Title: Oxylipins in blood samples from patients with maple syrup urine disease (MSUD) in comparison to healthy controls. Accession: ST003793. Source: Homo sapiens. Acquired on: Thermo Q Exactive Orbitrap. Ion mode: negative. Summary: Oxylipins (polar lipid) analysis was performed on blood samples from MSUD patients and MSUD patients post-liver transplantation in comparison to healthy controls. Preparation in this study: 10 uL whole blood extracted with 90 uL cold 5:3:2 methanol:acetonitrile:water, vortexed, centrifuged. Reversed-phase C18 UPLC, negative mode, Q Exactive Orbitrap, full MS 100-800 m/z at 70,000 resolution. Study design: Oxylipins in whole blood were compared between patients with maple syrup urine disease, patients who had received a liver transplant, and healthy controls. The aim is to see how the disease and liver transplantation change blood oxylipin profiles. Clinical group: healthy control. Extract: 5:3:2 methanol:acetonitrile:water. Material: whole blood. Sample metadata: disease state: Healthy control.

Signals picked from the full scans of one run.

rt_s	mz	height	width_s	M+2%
238	452.279	1.2e5	3	-
238	377.210	8.4e4	2	-
238	572.314	6.9e4	2	-
238	249.186	6.7e4	3	-
238	474.263	1.9e5	2	-
238	540.294	1.7e5	9	-
238	363.254	2.2e5	3	-
238	484.289	8.2e4	2	-
238	651.375	6.5e4	2	-
238	263.129	6.3e4	4	-
238	144.102	6.1e4	2	-
239	227.201	2.8e5	3	-
239	416.302	2.4e5	3	-
239	403.210	2.3e5	7	-
239	179.143	2.1e5	2	-
239	359.223	1.3e5	11	-
239	562.277	5.2e5	3	-
239	323.223	2.2e5	8	-
239	418.974	1.1e5	3	-
239	630.265	8.3e4	3	-
239	377.195	6.9e4	4	-
239	546.282	2.2e5	4	-
239	462.964	1.5e5	3	-
239	295.137	1.2e5	7	-
239	554.310	8.0e4	3	-
239	608.357	6.2e4	4	-
240	325.239	1.5e5	4	-
240	584.261	1.5e5	3	-
240	613.299	8.5e4	5	-
240	396.216	6.9e4	2	-
240	247.072	6.2e4	44	-
240	556.326	1.6e5	3	-
240	225.110	1.4e5	2	-
240	422.328	1.1e5	2	-
240	411.203	9.8e4	2	-
240	607.220	8.7e4	6	-
240	265.166	8.6e4	2	-
240	257.212	8.4e4	6	-
240	287.081	6.6e4	2	-
240	271.104	6.0e4	2	-
